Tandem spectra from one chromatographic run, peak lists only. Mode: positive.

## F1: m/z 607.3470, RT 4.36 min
131.058 59
162.052 48
203.068 39
213.095 53
234.066 44
250.849 100
301.070 71
302.183 46
318.007 48
321.146 46
383.264 68
389.103 53
406.757 64
415.134 41
416.167 43
435.274 38
520.202 47
563.204 41
564.223 46
573.190 48
589.376 61
595.339 60

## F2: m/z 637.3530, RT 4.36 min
123.070 49
135.078 48
204.115 40
213.128 34
244.102 34
275.208 61
294.081 37
295.119 53
311.176 53
342.202 64
370.075 52
456.246 83
458.778 41
466.128 39
470.248 35
478.228 39
523.371 48
569.319 43
570.309 39
575.399 35
593.423 80
603.809 100

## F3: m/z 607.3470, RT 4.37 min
143.046 31
153.098 53
220.064 31
251.114 32
265.132 50
292.990 32
298.140 38
301.077 54
311.190 77
317.109 42
365.056 100
375.187 32
397.109 37
397.144 42
435.098 45
446.013 39
459.261 35
522.232 37
539.269 31
563.132 34
573.311 35
590.195 39

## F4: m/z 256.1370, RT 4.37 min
155.060 5
184.111 25
198.127 63
199.136 100
200.141 18
211.053 15

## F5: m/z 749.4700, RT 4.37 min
134.106 42
254.152 61
257.099 42
326.214 52
378.156 42
392.033 50
397.184 39
417.142 47
453.147 44
465.273 52
487.212 47
510.299 65
512.153 39
520.107 74
527.086 55
558.186 67
609.150 45
690.343 73
715.007 39
731.315 52
732.339 74
741.929 100

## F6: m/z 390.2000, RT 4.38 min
81.076 6
108.084 7
122.104 23
132.085 9
171.003 8
204.981 100
228.148 8
230.128 11
262.070 7
263.017 13
274.708 7
275.119 6
277.108 6
296.178 10
304.066 7
309.035 6
316.174 7
331.233 7
331.243 9
347.167 8
373.130 8
373.221 8

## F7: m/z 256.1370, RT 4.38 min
184.113 23
184.120 10
198.130 67
199.135 100
200.136 9
211.050 8

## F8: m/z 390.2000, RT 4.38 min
98.097 12
114.087 9
119.089 11
123.079 13
149.029 29
196.121 10
204.981 100
204.989 30
225.134 11
233.082 10
235.996 16
241.147 14
249.096 20
263.014 8
263.028 10
300.119 13
303.145 11
319.162 27
330.204 11
345.197 9
351.193 11
372.216 10

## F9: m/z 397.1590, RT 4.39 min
112.110 63
119.085 61
147.087 54
150.097 68
156.106 49
174.091 49
206.048 52
213.075 50
213.130 90
214.136 63
222.097 64
226.130 50
239.997 87
251.185 74
266.114 53
309.175 73
321.099 49
335.183 100
362.200 82
379.185 55
379.213 49
397.155 76

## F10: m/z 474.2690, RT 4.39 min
89.061 30
115.079 23
124.093 27
127.074 100
127.084 62
128.083 33
133.087 27
149.096 24
157.082 25
168.991 24
177.117 34
181.092 23
201.119 85
225.124 28
225.134 28
304.148 27
350.144 25
378.146 27
397.350 24
418.130 28
456.223 27
474.263 75

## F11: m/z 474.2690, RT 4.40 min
74.063 29
108.048 26
112.113 24
123.087 57
127.073 100
127.082 52
133.086 25
133.091 46
135.065 21
143.073 23
157.084 31
157.092 34
193.129 23
206.129 21
220.093 29
247.151 29
374.059 38
392.831 21
438.235 22
439.261 45
456.234 42
474.263 99

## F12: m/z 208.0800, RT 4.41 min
84.960 100
91.053 5
116.036 5
119.091 5
133.015 6
136.081 7
136.091 6
148.085 5
149.112 5
151.058 5
152.062 7
153.069 7
165.071 40
167.075 9
178.119 5
190.064 5
191.074 6
192.076 5
192.085 12
193.089 38
194.092 10
206.100 11

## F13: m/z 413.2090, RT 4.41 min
89.064 32
103.041 54
112.112 34
115.102 30
120.088 60
125.063 32
156.075 35
169.078 31
173.176 37
176.103 30
201.067 47
207.106 34
225.125 33
227.062 32
238.113 32
273.169 67
281.047 34
291.032 31
314.144 42
326.026 36
369.151 34
396.178 100

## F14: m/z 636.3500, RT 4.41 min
130.045 52
133.091 68
144.107 64
178.093 79
209.026 48
216.150 44
366.383 56
385.174 55
385.684 100
449.142 56
450.162 42
474.167 48
480.166 43
485.234 55
493.276 57
534.128 44
573.268 64
592.206 100
593.103 57
601.192 45
601.264 43
619.191 63

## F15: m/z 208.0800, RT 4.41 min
84.960 100
121.104 6
123.072 7
147.084 4
149.100 4
150.029 7
150.036 4
152.064 16
163.109 6
165.069 42
166.066 5
166.079 5
168.085 4
175.135 6
192.080 17
192.093 7
193.090 84
194.091 7
206.102 12

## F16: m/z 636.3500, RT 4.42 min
80.986 57
129.066 62
129.104 100
147.011 96
197.067 57
275.083 94
319.141 81
337.086 83
348.160 83
365.220 64
385.266 57
396.231 72
412.260 62
424.215 58
450.157 57
483.344 66
490.201 62
555.283 66
595.992 58
600.866 57
618.377 81
622.343 58

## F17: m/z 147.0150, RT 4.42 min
65.037 7
65.040 10
65.045 4
77.038 10
91.054 100
91.059 37
92.063 6
101.038 14
103.059 11
107.059 14
115.055 11
115.065 12
117.069 18
118.062 6
128.062 5
130.070 7
131.034 4
131.045 7
131.050 10
145.093 7

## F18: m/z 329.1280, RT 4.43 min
107.050 35
114.093 44
115.101 61
123.040 59
123.077 42
124.127 52
130.091 50
131.054 61
139.078 41
141.038 57
141.095 34
142.983 37
146.061 36
174.135 36
185.137 35
202.133 42
219.152 46
227.059 43
231.083 69
247.114 43
269.133 100
270.145 46

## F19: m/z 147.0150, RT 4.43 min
51.023 7
65.038 7
74.017 4
77.040 5
81.003 4
91.055 100
92.062 4
101.039 11
107.047 8
107.054 5
115.054 8
116.068 5
117.063 5
117.073 18
121.014 4
127.053 9
129.043 6
130.035 5
131.050 18
131.069 4
132.056 24
132.080 11

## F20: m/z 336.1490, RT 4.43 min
97.065 83
97.101 45
109.063 67
109.111 61
149.139 59
150.093 75
151.042 46
174.113 49
175.126 58
177.092 64
178.095 81
209.047 100
209.055 50
222.079 48
235.137 68
249.113 46
261.163 46
281.155 62
290.224 74
295.205 49
295.219 63
318.217 47

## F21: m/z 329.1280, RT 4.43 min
109.102 72
114.090 85
119.964 48
121.107 100
122.095 57
123.080 53
135.083 91
149.134 84
158.978 60
163.058 48
191.122 59
224.079 76
227.065 53
229.026 65
229.135 60
239.066 51
240.147 52
248.130 51
256.183 49
269.142 100
270.137 56
284.202 62

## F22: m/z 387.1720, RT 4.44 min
96.086 13
101.029 13
121.101 13
147.116 13
150.074 11
153.091 11
177.063 10
217.105 100
217.121 30
218.105 12
219.101 11
226.130 12
229.075 25
233.126 12
249.137 28
271.148 12
297.192 19
329.155 17
329.174 13
369.214 10
370.216 10
370.234 16

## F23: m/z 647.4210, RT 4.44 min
123.057 12
177.121 24
178.115 14
243.146 17
258.115 14
305.165 12
313.082 11
337.104 13
363.092 17
440.240 12
507.189 20
543.186 13
548.139 13
551.238 13
570.325 22
600.711 12
603.205 14
620.431 12
630.209 13
631.341 21
639.302 15
647.412 100

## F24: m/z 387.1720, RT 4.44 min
129.099 21
130.074 27
145.102 17
165.083 18
171.089 30
178.084 21
179.112 24
196.102 17
205.122 22
206.132 16
210.049 18
217.105 100
217.122 21
229.071 58
240.149 19
263.106 19
267.114 18
306.164 17
313.136 44
329.164 30
369.199 21
370.212 24

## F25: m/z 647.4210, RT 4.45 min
117.092 66
131.071 52
133.084 55
133.092 85
155.071 67
176.111 55
177.111 91
228.157 73
266.141 51
354.178 99
411.223 52
421.260 78
430.183 48
447.199 71
497.208 51
532.243 64
593.202 70
601.133 58
604.284 100
607.069 59
630.238 96
631.360 75

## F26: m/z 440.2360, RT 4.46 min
104.105 100
112.121 27
116.076 22
169.137 25
184.072 59
210.154 21
227.178 31
227.188 28
228.157 25
264.163 32
265.108 30
270.117 26
306.181 45
344.184 26
347.425 25
348.146 24
369.220 25
400.145 29
422.240 43
423.152 26
423.271 48
440.237 70

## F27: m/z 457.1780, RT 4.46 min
103.042 81
116.118 74
125.097 69
127.075 66
131.079 65
139.077 90
153.071 62
158.095 66
159.125 66
174.078 68
174.148 81
220.112 68
222.157 74
273.097 62
299.143 60
300.146 62
313.154 62
350.191 63
380.235 96
397.199 69
423.782 99
440.196 100

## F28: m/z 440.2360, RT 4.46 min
104.106 43
104.111 30
124.998 47
136.089 36
145.101 29
151.086 40
173.091 43
177.081 39
184.068 94
184.081 100
196.139 33
206.996 50
211.065 29
227.173 34
228.167 32
248.208 38
266.161 36
307.187 27
400.163 33
404.211 54
405.260 33
422.251 34

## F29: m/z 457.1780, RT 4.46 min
100.116 64
174.152 74
179.107 81
192.174 93
248.117 66
249.117 53
280.207 54
282.166 84
283.157 51
284.141 60
288.208 54
289.125 56
342.202 71
397.154 57
413.192 51
420.227 56
421.200 53
439.197 100
439.232 54
440.298 95
440.320 51
440.334 59

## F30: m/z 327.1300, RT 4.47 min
83.052 47
89.029 53
91.061 48
94.066 55
114.097 48
135.067 100
149.055 47
150.070 75
151.117 54
158.098 43
172.119 57
179.109 47
182.157 45
184.074 72
184.155 52
196.139 50
199.038 44
209.079 52
209.124 48
240.172 74
268.165 70
310.186 43

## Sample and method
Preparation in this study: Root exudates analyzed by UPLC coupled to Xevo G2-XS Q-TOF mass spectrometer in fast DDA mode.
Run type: pooled QC
Data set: CoverCrop RootExudates LCMS/MS DDA
Repository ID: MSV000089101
